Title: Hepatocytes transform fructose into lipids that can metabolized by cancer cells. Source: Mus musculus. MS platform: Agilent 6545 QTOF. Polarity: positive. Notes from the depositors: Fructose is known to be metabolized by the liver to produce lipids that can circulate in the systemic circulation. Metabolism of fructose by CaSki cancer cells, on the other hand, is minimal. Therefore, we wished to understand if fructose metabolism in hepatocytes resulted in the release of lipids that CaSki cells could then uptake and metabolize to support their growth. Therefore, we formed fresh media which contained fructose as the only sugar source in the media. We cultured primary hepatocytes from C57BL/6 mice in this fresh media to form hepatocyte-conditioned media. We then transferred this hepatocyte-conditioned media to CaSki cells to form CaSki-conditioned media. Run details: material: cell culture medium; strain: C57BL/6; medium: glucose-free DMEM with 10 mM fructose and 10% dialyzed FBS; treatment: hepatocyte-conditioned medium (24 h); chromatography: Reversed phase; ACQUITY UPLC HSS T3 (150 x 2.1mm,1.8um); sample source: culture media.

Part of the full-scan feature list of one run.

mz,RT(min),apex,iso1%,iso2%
349.9,15.11,3.5e2,-,-
456.8,15.11,3.0e2,-,-
288.9,15.11,2.8e2,-,-
367.4,15.16,4.1e2,-,-
660.5,15.18,4.2e2,-,-
736.6,15.21,4.3e2,-,-
660.8,15.23,3.4e2,-,-
440.4,15.23,3.1e2,-,-
447.3,15.23,3.0e2,-,-
704.5,15.27,3.3e2,-,-
236.9,15.28,3.7e2,-,-
531.4,15.28,3.3e2,-,-
553.4,15.29,3.6e2,-,-
618.5,15.29,3.3e2,-,-
748.5,15.36,3.2e2,-,-
284.3,15.40,4.3e2,-,-
440.4,15.41,3.3e2,-,-
422.4,15.42,4.9e2,-,-
638.8,15.43,4.0e2,-,-
236.9,15.44,2.5e2,-,-
704.5,15.46,3.5e2,-,-
288.9,15.47,3.8e2,-,-
447.3,15.47,3.8e2,-,-
542.4,15.52,3.8e2,-,-
486.4,15.53,4.2e2,-,-
551.5,15.55,3.8e2,-,-
936.6,15.55,2.9e2,-,-
464.4,15.56,4.0e2,-,-
908.6,15.56,3.0e2,-,-
672.4,15.56,2.4e2,-,-
704.5,15.57,3.2e2,-,-
288.9,15.57,3.2e2,-,-
572.4,15.59,5.5e2,-,-
660.8,15.59,3.3e2,-,-
440.4,15.61,3.0e2,-,-
304.3,15.67,3.7e2,-,-
748.5,15.68,3.3e2,-,-
936.6,15.69,3.0e2,-,-
908.6,15.69,2.6e2,-,-
346.3,15.71,6.5e2,-,-
236.9,15.71,2.6e2,-,-
224.9,15.74,3.3e2,-,-
704.5,15.74,3.1e2,-,-
896.7,15.75,3.8e2,-,-
716.4,15.77,4.4e2,-,-
704.5,15.80,3.6e2,-,-
806.6,15.82,3.8e2,-,-
284.3,15.91,3.2e2,-,-
288.9,15.93,3.3e2,-,-
786.6,15.93,2.9e2,-,-
850.3,15.94,3.8e2,-,-
851.3,15.95,3.6e2,-,-
322.9,15.96,3.3e2,-,-
877.3,15.97,3.3e2,-,-
852.7,15.98,4.5e2,-,-
704.5,16.03,4.3e2,-,-
396.9,16.06,3.4e2,-,-
304.3,16.10,3.8e2,-,-
716.4,16.12,4.0e2,-,-
660.5,16.13,4.1e2,-,-
909.5,16.14,3.3e2,-,-
484.4,16.16,4.5e2,-,-
224.9,16.17,4.4e2,-,-
782.6,16.17,3.0e2,-,-
360.4,16.19,4.0e2,-,-
346.3,16.22,4.0e2,-,-
385.3,16.24,3.8e2,-,-
808.7,16.25,4.7e2,-,-
284.3,16.25,3.7e2,-,-
227.0,16.25,5.2e2,-,-
660.5,16.26,3.8e2,-,-
672.4,16.28,3.2e2,-,-
440.4,16.29,3.3e2,-,-
522.6,16.33,4.1e2,-,-
396.9,16.36,2.3e2,-,-
224.9,16.40,3.2e2,-,-
695.5,16.40,3.0e2,-,-
936.6,16.40,2.9e2,-,-
834.7,16.41,2.4e2,-,-
758.6,16.43,3.3e2,-,-
673.5,16.44,6.0e2,-,-
288.9,16.44,3.1e2,-,-
284.3,16.45,4.8e2,-,-
672.4,16.47,3.3e2,-,-
788.5,16.47,2.7e2,-,-
332.3,16.49,5.5e2,-,-
660.5,16.52,3.8e2,-,-
764.6,16.53,5.4e2,-,-
224.9,16.54,3.4e2,-,-
440.4,16.55,3.4e2,-,-
849.5,16.56,2.8e2,-,-
164.9,16.60,3.2e2,-,-
288.9,16.62,4.1e2,-,-
864.5,16.62,3.2e2,-,-
677.6,16.63,4.8e2,-,-
390.4,16.63,4.2e2,-,-
501.4,16.63,3.9e2,-,-
284.3,16.63,3.9e2,-,-
515.4,16.63,3.6e2,-,-
672.4,16.63,3.6e2,-,-
678.6,16.63,3.5e2,-,-
487.4,16.66,2.7e2,-,-
704.5,16.67,3.9e2,-,-
288.9,16.69,3.8e2,-,-
440.4,16.69,3.0e2,-,-
304.3,16.70,4.6e2,-,-
748.5,16.78,3.2e2,-,-
716.4,16.79,3.9e2,-,-
224.9,16.80,3.4e2,-,-
936.6,16.81,2.8e2,-,-
164.9,16.83,3.0e2,-,-
936.6,16.92,2.6e2,-,-
820.5,16.94,2.4e2,-,-
224.9,17.03,3.2e2,-,-
751.5,17.04,4.5e2,-,-
486.4,17.04,3.2e2,-,-
746.6,17.04,3.0e2,-,-
418.9,17.05,3.5e2,-,-
371.3,17.06,5.5e2,-,-
686.6,17.06,5.4e2,50,-
170.2,17.06,4.4e2,-,-
247.2,17.06,3.8e2,-,-
597.5,17.07,4.8e2,-,-
566.6,17.07,5.0e2,-,-
228.2,17.07,3.9e2,-,-
590.5,17.08,4.1e2,-,-
212.2,17.08,4.0e2,-,-
509.5,17.08,3.6e2,-,-
360.4,17.09,5.1e2,-,-
156.1,17.09,4.2e2,-,-
310.3,17.09,3.1e2,-,-
772.6,17.10,5.4e2,-,-
184.2,17.10,3.5e2,-,-
648.6,17.11,5.2e2,-,-
372.3,17.11,3.7e2,-,-
564.6,17.11,3.4e2,-,-
396.3,17.11,2.5e2,-,-
228.2,17.12,3.9e2,-,-
440.9,17.12,3.9e2,-,-
198.2,17.12,3.8e2,-,-
484.4,17.12,5.6e2,-,-
864.5,17.14,2.8e2,-,-
773.6,17.15,3.1e2,-,-
892.5,17.16,4.4e2,-,-
778.6,17.16,4.3e2,-,-
440.4,17.16,4.0e2,-,-
528.4,17.17,5.0e2,-,-
374.4,17.17,3.7e2,-,-
805.5,17.19,2.4e2,-,-
672.4,17.21,3.5e2,-,-
487.4,17.21,2.8e2,-,-
748.5,17.22,3.2e2,-,-
547.4,17.23,4.1e2,-,-
634.5,17.23,3.8e2,-,-
515.4,17.23,3.0e2,-,-
952.6,17.25,2.9e2,-,-
164.9,17.26,3.5e2,-,-
440.9,17.26,3.0e2,-,-
634.5,17.27,5.5e2,-,-
708.5,17.27,5.0e2,-,-
440.4,17.27,3.2e2,-,-
704.5,17.27,3.7e2,-,-
695.5,17.28,4.0e2,-,-
631.5,17.32,5.6e2,-,-
665.6,17.32,5.6e2,-,-
936.6,17.32,3.9e2,-,-
618.5,17.35,4.8e2,-,-
218.1,17.35,3.4e2,-,-
687.6,17.38,4.9e2,-,-
164.9,17.38,4.2e2,-,-
202.9,17.38,3.8e2,-,-
672.4,17.38,3.6e2,-,-
216.9,17.43,3.1e2,-,-
792.6,17.43,3.0e2,-,-
304.3,17.45,3.0e2,-,-
440.9,17.46,2.6e2,-,-
551.6,17.47,6.4e2,-,-
530.4,17.49,5.6e2,-,-
936.6,17.50,3.1e2,-,-
286.9,17.51,3.9e2,-,-
811.6,17.51,3.0e2,-,-
413.4,17.52,4.7e2,-,-
284.3,17.53,3.0e2,-,-
810.6,17.54,4.0e2,-,-
492.4,17.57,5.3e2,-,-
520.4,17.57,3.7e2,-,-
744.5,17.57,3.1e2,-,-
216.9,17.57,3.0e2,-,-
672.4,17.58,3.1e2,-,-
678.5,17.63,2.6e2,-,-
748.5,17.66,3.3e2,-,-
304.3,17.68,3.7e2,-,-
440.4,17.69,4.0e2,-,-
788.5,17.72,3.0e2,-,-
908.6,17.73,3.2e2,-,-
672.4,17.73,3.0e2,-,-
164.9,17.76,3.7e2,-,-
792.6,17.76,2.8e2,-,-
864.5,17.78,2.6e2,-,-
656.4,17.81,2.3e2,-,-
202.9,17.82,3.2e2,-,-
748.5,17.87,6.0e2,45,-
848.5,17.88,4.9e2,-,-
199.0,17.88,3.7e2,-,-
284.3,17.90,3.3e2,-,-
440.4,17.91,3.2e2,-,-
374.4,17.93,2.9e2,-,-
716.4,17.95,4.5e2,-,-
656.4,17.95,2.6e2,-,-
440.4,17.98,3.2e2,-,-
936.6,17.98,3.2e2,-,-
786.6,18.00,3.6e2,-,-
202.9,18.01,2.6e2,-,-
700.4,18.02,2.8e2,-,-
586.5,18.03,4.5e2,-,-
748.5,18.03,3.6e2,-,-
664.6,18.05,3.6e2,-,-
601.4,18.05,4.6e2,-,-
216.9,18.05,3.8e2,-,-
672.4,18.05,3.3e2,-,-
697.5,18.09,6.6e2,-,-
761.6,18.11,6.4e2,45,-
528.4,18.11,5.7e2,-,-
199.0,18.11,3.0e2,-,-
712.5,18.13,3.2e2,-,-
304.3,18.20,2.8e2,-,-
450.4,18.21,3.6e2,-,-
216.9,18.23,3.6e2,-,-
704.5,18.24,4.0e2,-,-
700.4,18.24,2.5e2,-,-
813.6,18.25,2.8e2,-,-
571.4,18.28,3.1e2,-,-
202.9,18.29,2.8e2,-,-
413.4,18.38,5.2e2,-,-
744.5,18.38,3.8e2,-,-
304.3,18.38,3.1e2,-,-
440.4,18.39,3.0e2,-,-
374.4,18.42,4.1e2,-,-
216.9,18.42,3.1e2,-,-
589.4,18.43,4.0e2,-,-
199.0,18.48,3.6e2,-,-
778.7,18.53,4.1e2,-,-
908.6,18.55,3.3e2,-,-
864.5,18.58,3.3e2,-,-
788.6,18.58,3.6e2,-,-
675.5,18.59,5.0e2,-,-
440.4,18.59,3.7e2,-,-
670.5,18.59,3.2e2,-,-
216.9,18.60,3.9e2,-,-
936.6,18.60,3.4e2,-,-
484.4,18.63,5.0e2,-,-
672.4,18.65,2.9e2,-,-
164.9,18.67,3.5e2,-,-
159.0,18.68,5.2e2,-,-
820.5,18.68,2.3e2,-,-
700.4,18.69,3.2e2,-,-
243.9,18.69,2.6e2,-,-
559.5,18.70,4.7e2,-,-
748.5,18.82,3.6e2,-,-
520.5,18.82,4.0e2,-,-
743.4,18.83,4.9e2,-,-
821.4,18.83,4.1e2,-,-
944.7,18.83,3.9e2,-,-
1366.9,18.83,3.3e2,-,-
607.4,18.84,4.9e2,-,-
770.4,18.85,5.3e2,-,-
1325.9,18.86,4.7e2,-,-
704.5,18.86,3.7e2,-,-
532.5,18.91,4.4e2,-,-
216.9,18.91,3.1e2,-,-
610.2,18.96,3.3e2,-,-
537.5,18.97,3.9e2,-,-
284.3,19.06,2.8e2,-,-
864.5,19.08,2.9e2,-,-
936.6,19.11,3.0e2,-,-
573.4,19.16,4.5e2,-,-
716.4,19.16,4.3e2,-,-
559.5,19.17,2.8e2,-,-
288.9,19.20,6.0e2,-,-
388.4,19.20,4.0e2,-,-
216.9,19.20,3.7e2,-,-
766.6,19.21,5.4e2,-,-
700.4,19.22,3.0e2,-,-
748.5,19.23,3.8e2,-,-
744.5,19.23,2.7e2,-,-
892.5,19.27,4.5e2,-,-
805.5,19.28,3.2e2,-,-
714.6,19.29,3.9e2,-,-
674.6,19.29,3.7e2,-,-
243.9,19.30,2.4e2,-,-
564.4,19.31,4.0e2,-,-
304.3,19.31,3.5e2,-,-
766.6,19.31,4.3e2,-,-
741.6,19.31,3.4e2,-,-
164.9,19.37,2.7e2,-,-
766.6,19.41,3.7e2,-,-
177.0,19.44,4.0e2,-,-
675.5,19.44,3.5e2,-,-
402.4,19.45,3.9e2,-,-
624.6,19.46,2.2e2,-,-
748.5,19.47,3.6e2,-,-
569.4,19.50,4.4e2,-,-
548.5,19.50,4.3e2,-,-
792.6,19.50,2.8e2,-,-
603.5,19.51,5.3e2,62,-
722.5,19.51,2.6e2,-,-
936.6,19.55,3.5e2,-,-
216.9,19.55,5.7e2,-,-
164.9,19.57,3.0e2,-,-
672.4,19.60,3.2e2,-,-
284.3,19.61,5.0e2,-,-
304.3,19.64,4.1e2,-,-
440.4,19.65,3.2e2,-,-
766.6,19.66,3.4e2,-,-
792.6,19.67,2.6e2,-,-
164.9,19.69,3.4e2,-,-
936.6,19.74,2.9e2,-,-
304.3,19.77,3.0e2,-,-
766.6,19.78,3.3e2,-,-
402.4,19.82,3.7e2,-,-
689.5,19.82,3.5e2,-,-
617.5,19.83,4.8e2,-,-
700.4,19.84,3.4e2,-,-
766.6,19.85,2.6e2,-,-
596.5,19.87,5.1e2,-,-
529.5,19.87,4.3e2,-,-
440.4,19.89,4.0e2,-,-
686.2,19.90,5.9e2,56,-
620.6,19.92,4.4e2,-,-
716.4,19.94,4.0e2,-,-
664.5,19.95,4.2e2,-,-
284.3,19.96,3.5e2,-,-
1083.9,19.99,3.9e2,-,-
936.6,19.99,3.5e2,-,-
672.4,20.00,3.6e2,-,-
590.5,20.00,3.0e2,-,-
680.5,20.00,2.8e2,-,-
619.6,20.01,4.6e2,-,-
766.6,20.01,3.7e2,-,-
908.6,20.01,3.1e2,-,-
604.6,20.02,4.4e2,-,-
748.5,20.04,3.1e2,-,-
980.6,20.07,2.6e2,-,-
369.4,20.09,4.0e2,-,-
563.4,20.10,5.0e2,-,-
792.6,20.12,3.1e2,-,-
685.4,20.14,3.2e2,-,-
264.9,20.18,4.4e2,-,-
936.6,20.18,3.2e2,-,-
164.9,20.19,3.1e2,-,-
304.3,20.26,4.6e2,-,-
722.5,20.27,3.1e2,-,-
164.9,20.31,3.0e2,-,-
685.4,20.33,3.4e2,-,-
980.6,20.33,2.5e2,-,-
748.5,20.35,4.1e2,-,-
551.4,20.37,3.9e2,-,-
700.4,20.44,2.9e2,-,-
695.7,20.46,5.3e2,-,-
304.3,20.46,3.5e2,-,-
440.4,20.46,3.3e2,-,-
694.7,20.47,6.1e2,-,-
685.4,20.48,2.9e2,-,-
416.4,20.56,3.9e2,-,-
672.5,20.56,3.6e2,-,-
666.6,20.58,4.2e2,-,-
687.5,20.58,3.5e2,-,-
748.5,20.59,3.3e2,-,-
614.6,20.63,3.7e2,-,-
264.9,20.63,2.9e2,-,-
752.6,20.65,3.4e2,-,-
284.3,20.67,3.3e2,-,-
936.6,20.70,2.9e2,-,-
792.6,20.71,4.6e2,-,-
908.6,20.74,3.2e2,-,-
785.2,20.76,4.2e2,-,-
304.3,20.76,3.9e2,-,-
670.6,20.82,5.2e2,-,-
672.4,20.84,3.1e2,-,-
622.6,20.86,2.6e2,-,-
644.6,20.87,5.3e2,-,-
768.7,20.91,3.8e2,-,-
369.4,20.92,2.9e2,-,-
703.6,20.93,6.5e2,-,-
698.6,20.95,3.5e2,-,-
704.6,20.96,3.1e2,-,-
678.5,20.96,2.8e2,-,-
597.5,20.99,5.1e2,-,-
624.6,20.99,4.5e2,-,-
581.5,20.99,3.8e2,-,-
284.3,21.01,2.8e2,-,-
576.5,21.01,5.9e2,54,-
723.5,21.05,3.8e2,-,-
748.5,21.07,3.9e2,-,-
760.5,21.10,5.5e2,-,-
743.5,21.10,3.4e2,-,-
936.6,21.10,3.2e2,-,-
440.4,21.10,3.1e2,-,-
752.6,21.11,3.6e2,-,-
284.3,21.16,3.5e2,-,-
